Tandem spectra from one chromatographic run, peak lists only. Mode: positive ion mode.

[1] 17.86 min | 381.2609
strong (>30%): 346.3391 325.2701 272.2751 265.2610 254.2440 135.1510 121.1171 97.0780 95.1120 83.0441 81.0380 69.0100 66.9960 56.9760
medium (5-30%): 363.2231 345.2690 269.1770 247.2581 177.1060 165.1010 163.1701 151.1000 149.1040 139.0410 137.0941 125.0940 123.1480 113.0900 111.0550 107.1070 99.0921 93.1010 85.0741 78.9810 70.9790 55.0031

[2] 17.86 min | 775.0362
strong (>30%): 715.0400 577.8101 541.7220 513.7460 509.9540 425.8551 383.7230 270.2230
medium (5-30%): 757.1560 605.3430 604.9260 590.9110 578.1190 563.8541 552.0090 541.0440 533.2701 525.8330 514.6100 514.1841 482.6891 468.0140 467.7110 466.7130 451.2490 441.6711 440.7010 433.2321 398.9960 372.1060 355.7190 279.2101 253.2211 239.1550 222.0111 202.0791

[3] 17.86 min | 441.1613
strong (>30%): 385.2660
medium (5-30%): 381.3351 352.1430 265.2720 203.1360 159.0461 99.0601 95.0800
weak (<5%): 341.3770 127.0611 111.0820 109.1131 83.0340 80.9900 56.9320

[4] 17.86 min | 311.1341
strong (>30%): 239.0480 225.0430 221.1250
medium (5-30%): 293.2321 255.1190 229.1671 227.1110 199.0630 123.0940 111.0650 109.0751 97.0850 95.0620 93.0740 91.1260 83.0460 81.0690 73.0970 71.0520 68.9831 57.0090 54.9901
weak (<5%): 269.0110 241.0940 237.2790 223.0600 163.0850 121.0510

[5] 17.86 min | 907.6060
strong (>30%): 465.3160 184.0050
medium (5-30%): 325.1271 104.1090 101.9870

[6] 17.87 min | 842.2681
strong (>30%): 755.2400
medium (5-30%): 825.2531 783.3441 769.2820 754.3480 741.2540

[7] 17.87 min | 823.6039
strong (>30%): 625.5391 342.3240 341.3401 340.3280
medium (5-30%): 624.5150 623.4930 403.1340 367.3730 366.4380 285.2510 284.1890 283.2281 203.1620 202.0970 184.0840 123.0760 84.0790
weak (<5%): 339.9670 325.2900 324.2520 124.0421

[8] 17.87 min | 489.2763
strong (>30%): 471.2990 415.2140 359.1140
medium (5-30%): 454.3270 433.2761 418.9650 303.0911 300.2840 283.1161 123.0900 104.9670
weak (<5%): 377.2490

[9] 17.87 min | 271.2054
strong (>30%): 253.1210 229.0900 215.1091 211.1230 197.1651 189.2040 187.1620 172.9960 169.1060 159.0671 154.9731 147.0700 145.1111 142.0550 135.0300 121.1500 109.0411 97.1230 95.0051 88.0470 85.0670 83.0710 80.9200 70.9811 69.0160 56.9840 54.9771
medium (5-30%): 183.1021 171.0670 156.9250 133.0691 131.0480 123.1671 107.0390 93.0300 67.0240

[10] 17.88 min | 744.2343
strong (>30%): 266.1700 184.0480
medium (5-30%): 628.2081 620.8910 599.0861 578.9560 539.0170 525.8721 511.8640 496.9971 496.6720 454.7600 412.7200 252.1500 248.1490 238.1100 205.2350 184.9880 149.1781 140.0771 123.1611 121.0680 111.0561 107.0540 97.0510 83.0950 81.0970 68.9040 67.0400
weak (<5%): 561.3830 399.9280 384.7430 166.0620 135.1051 89.0441 84.9510

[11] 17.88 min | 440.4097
strong (>30%): 440.4110 340.3250
medium (5-30%): 380.3340 300.3480 283.1910 202.1391
weak (<5%): 423.3410 422.2461 405.3931 370.7270 368.3560 184.2021 140.9341 123.0210 109.0951 101.9790 95.0690 86.0230 85.0740 81.0281 57.0431

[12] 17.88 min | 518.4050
strong (>30%): 381.3480 159.0500
medium (5-30%): 501.4050 459.2820 315.3850 314.2980 313.2921 265.2701 104.1330

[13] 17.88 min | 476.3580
strong (>30%): 381.3420 369.1291 299.0310 295.0641 239.0290 225.0680 221.1140 167.0461 149.0470
medium (5-30%): 476.3510 441.2191 420.3020 364.1220 355.0740 339.2401 313.1510 309.3390 284.8260 281.1140 265.1951 226.9690 223.1180 158.9700 117.0891 73.0290
weak (<5%): 363.1060

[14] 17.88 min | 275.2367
strong (>30%): 258.2810 124.0710 123.0480 110.9790
medium (5-30%): 230.0221 220.1170 202.0800 188.0630 176.9820 166.1260 165.0650 161.9900 159.9960 159.0780 152.0530 151.1040 150.0560 149.0280 146.0900 145.1451 136.9831 135.0010 133.9990 122.1541 119.0740 110.1260 109.0480 105.0250 99.0511 93.0210 85.1000 82.9950 80.9781 71.0041 69.0070 56.9330

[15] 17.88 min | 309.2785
strong (>30%): 123.0540 109.1370 58.9131 56.9771
medium (5-30%): 291.1440 253.1111 249.2271 225.1560 221.1640 213.0810 207.1370 197.1530 179.0520 151.0941 145.0571 141.0311 137.0860 135.0350 121.1510 117.1070 112.9711 111.0151 107.1101 99.0820 97.0770 95.1271 85.0411 82.9861 81.0760 71.0680 69.0540 66.9291 54.9180
weak (<5%): 183.0481 173.1791 127.1220

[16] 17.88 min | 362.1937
strong (>30%): 306.0190 263.9661 263.0490
medium (5-30%): 344.3061 340.3831 334.2030 327.1260 320.0490 316.1190 312.3330 308.0171 305.0830 302.0510 283.2401 252.1640 251.8180 251.0560 202.2181 186.1320 135.0640 123.1470 121.1220 102.1070 99.1151 83.0270 80.9280 71.0870 57.9961 56.9690
weak (<5%): 95.0170 83.9970 72.9560 59.0190

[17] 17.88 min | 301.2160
strong (>30%): 283.1161 259.0441 255.1171 245.1820 241.2841 217.1380 189.0710 187.0711 177.0410 173.1610 133.1260 109.1390 97.0451 69.0030 57.0001
medium (5-30%): 285.0180 273.0730 242.0580 227.0670 212.9710 203.1061 199.1430 185.0880 175.0890 146.8850 135.1050 123.1110 121.0731 113.0941 111.1060 106.9840 87.0031 85.1101 80.9920 71.0400 55.0100

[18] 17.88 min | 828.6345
strong (>30%): 465.2321 184.1110
medium (5-30%): 769.1050 754.3670 743.2490 648.5910 645.8290 645.4821 641.4841 606.5110 591.3150 523.5500 481.5000 466.1301 465.6960 441.1090 400.0651 387.1511 386.1330 385.2811 347.2000 342.1240 328.2171 305.2761 266.0020 247.2440 240.2311 132.9770 104.1271 86.0660
weak (<5%): 770.4750 504.3320 444.4910 412.0020 232.8661 148.9410

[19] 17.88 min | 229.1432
strong (>30%): 100.0910
medium (5-30%): 173.0350 159.0810 151.0830 114.0640 109.1370 108.0270 96.1250 95.0940 83.0361 80.9781 68.9861 67.0050 56.9700 55.0130
weak (<5%): 187.1361 145.1350

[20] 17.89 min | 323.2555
strong (>30%): 305.1680 267.1390 210.9821 123.1150 99.0130 97.0931 95.1340 84.9900 83.0450 81.1090 71.0960 68.9821 56.9720
medium (5-30%): 308.1840 295.2540 281.1681 263.2510 253.1851 249.2240 239.1030 227.2180 213.1300 198.9780 197.2510 193.1940 187.0961 183.0601 179.1840 161.0530 151.0550 137.1291 135.1421 133.0300 121.0321 105.0560 66.9020

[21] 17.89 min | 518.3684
strong (>30%): 314.2980
medium (5-30%): 500.3401 461.2820 443.2690 405.1761 387.1390

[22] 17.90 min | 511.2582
strong (>30%): 104.1401
medium (5-30%): 184.0381 105.1141
weak (<5%): 493.3021

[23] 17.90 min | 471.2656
strong (>30%): 415.1730 359.1880 303.1371
medium (5-30%): 453.3690 408.3690 371.1920 358.6890 270.8120 252.9360 237.0601 234.8460 123.0800 95.0270 88.0680 81.0511 69.0680 56.9620
weak (<5%): 435.3100 148.9970 108.9100 108.0980 105.0380 71.0070

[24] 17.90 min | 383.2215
strong (>30%): 383.2250 365.2990 337.1771 323.2371 309.2740
medium (5-30%): 339.2480 327.1270 325.2920 283.2231 253.1680 227.0650 213.0670 196.9910 159.0680 157.0880 145.0201 123.0630 121.0441 111.0440 109.1190 97.0180 95.0640 83.0990 80.9930 69.0220 57.0301
weak (<5%): 271.1260 225.1031 219.0641 175.1250 173.1190 161.0901 147.0190 137.0440 135.0360 133.1080

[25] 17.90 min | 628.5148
strong (>30%): 355.1360 270.2590
medium (5-30%): 610.4160 429.1110 371.1270 358.9720 348.2331 328.2310 326.2200 325.2000 299.0990 288.2621 284.8830 252.1850 241.0761 225.0741 223.0160 177.1911 153.0210 133.1030 118.1180 89.0500 83.0231 74.0690 73.0471
weak (<5%): 415.1790 341.1571 340.1510 171.2140 166.9841 144.0351 95.0221 90.9641

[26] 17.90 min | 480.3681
strong (>30%): 182.1481
medium (5-30%): 462.3200 424.2321 423.2211 339.1270 241.0680 239.9860 184.0640 181.0000 168.0491 126.1150 104.0900 88.0511 71.0161
weak (<5%): 223.1671 167.1010 148.9921 123.1640 96.9060 68.9990

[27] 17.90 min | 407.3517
strong (>30%): 389.3460 361.3950 351.2350 295.1681 165.0820 135.0710 123.0680 121.1070 109.0191 97.0521 95.0810 93.0571 83.0561 81.0250 57.0070
medium (5-30%): 371.3560 333.2211 284.1841 249.2821 203.1170 175.0570 161.0420 150.9931 149.0030 147.1541 137.0890 133.1150 131.0730 127.0110 107.0841 104.9731 84.9800 71.0211 68.9750 66.9760 54.9720

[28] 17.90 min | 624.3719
strong (>30%): 369.0280 295.1740 239.0611 225.0000 221.1051
medium (5-30%): 577.4020 459.3461 355.1350 341.2650 340.3730 313.1300 299.2280 298.9090 281.0330 226.9330 223.0550 202.0830 167.0760 148.9960 91.0941 73.0520
weak (<5%): 571.5121 325.3271 324.2630 298.3121 227.2630 123.1310

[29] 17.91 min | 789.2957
strong (>30%): 184.0550 86.0411
medium (5-30%): 771.2510 729.3850 713.5140 683.9300 675.1260 605.3850 599.4580 590.3831 544.1990 527.2731 490.0721 489.4370 486.2100 431.8850 417.7830 390.9650 311.2500 310.2041 306.7440 268.2501 267.1380 250.0761 239.1750 211.2471 202.9661 202.1430 185.0351 179.0191 149.0191 97.1120 84.0870 83.0671 81.0240 69.0571

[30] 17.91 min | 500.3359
strong (>30%): 315.2990 314.3030
medium (5-30%): 445.1740

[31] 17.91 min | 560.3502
strong (>30%): 501.3140 487.2770 431.2650 375.1971 104.1440
medium (5-30%): 543.4280 102.1420 88.0741 86.0490
weak (<5%): 355.2580 319.1780 146.9560

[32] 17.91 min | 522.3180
strong (>30%): 183.9500 104.1231
medium (5-30%): 504.4011
weak (<5%): 86.0940

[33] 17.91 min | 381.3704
strong (>30%): 346.3791 325.2810 272.2371 265.2250 254.2000 149.0450 135.0670 123.1131 121.0841 111.1180 97.0800 95.0891 83.0731 81.0301 69.0291 67.0001 56.9550
medium (5-30%): 363.2840 362.9470 321.2980 271.2300 247.2150 177.1101 165.1140 163.0891 153.0960 151.0690 137.0800 125.1040 107.0630 99.0560 93.0971 85.1020 79.0891 71.0460 54.9470

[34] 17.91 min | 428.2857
strong (>30%): 204.1371 203.1780 139.0721
medium (5-30%): 186.1241 185.1301 140.0840 122.1510 121.0741 72.0581 56.9450

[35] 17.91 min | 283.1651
strong (>30%): 142.0441 88.0940
medium (5-30%): 57.0210 54.9530
weak (<5%): 97.0820 69.0181

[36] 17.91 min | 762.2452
strong (>30%): 298.1880 280.2540 262.1641 254.1541 252.2630 184.0770
medium (5-30%): 703.3561 621.1240 579.4210 361.0641 345.1170 298.9940 284.1710 266.1720 241.0360 240.2580 238.2320 219.1260 196.1541 185.0281 181.9870 180.2050 168.0841 163.0600 154.0050 140.0010 135.0860 126.0170 121.1131 112.0680 109.0241 107.0310 95.0920 84.0850 82.9760 81.0910

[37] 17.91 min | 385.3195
strong (>30%): 239.0591 225.1040 221.0800
medium (5-30%): 367.2900 339.2940 329.1990 299.0201 295.1641 247.2630 227.0270 167.0070 149.0220 99.0440 91.0030 73.0691
weak (<5%): 313.1840 281.0670 102.1301

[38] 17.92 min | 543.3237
strong (>30%): 431.2241 375.1251 319.1090
medium (5-30%): 525.3040 487.2570 484.2670 343.2420 184.0880 102.1241
weak (<5%): 483.2001 441.3160 430.8200 85.0630

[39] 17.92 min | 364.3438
strong (>30%): 148.9700 56.9291
medium (5-30%): 345.3300 307.1320 251.0300 123.1170 121.0630 95.0420 81.0471 71.0770
weak (<5%): 271.2501 135.1120 102.0860 83.0640

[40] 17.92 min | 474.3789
strong (>30%): 439.3451 418.1920 362.1981 327.3250
medium (5-30%): 417.1950 361.1710 325.1750 313.2961 306.0070 299.2610 245.2070 201.1061 197.1490 187.1270 119.0240 81.0250
weak (<5%): 305.0461 214.9111 88.0650

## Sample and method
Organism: Homo sapiens
Mass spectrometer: Orbitrap Eclipse
Sample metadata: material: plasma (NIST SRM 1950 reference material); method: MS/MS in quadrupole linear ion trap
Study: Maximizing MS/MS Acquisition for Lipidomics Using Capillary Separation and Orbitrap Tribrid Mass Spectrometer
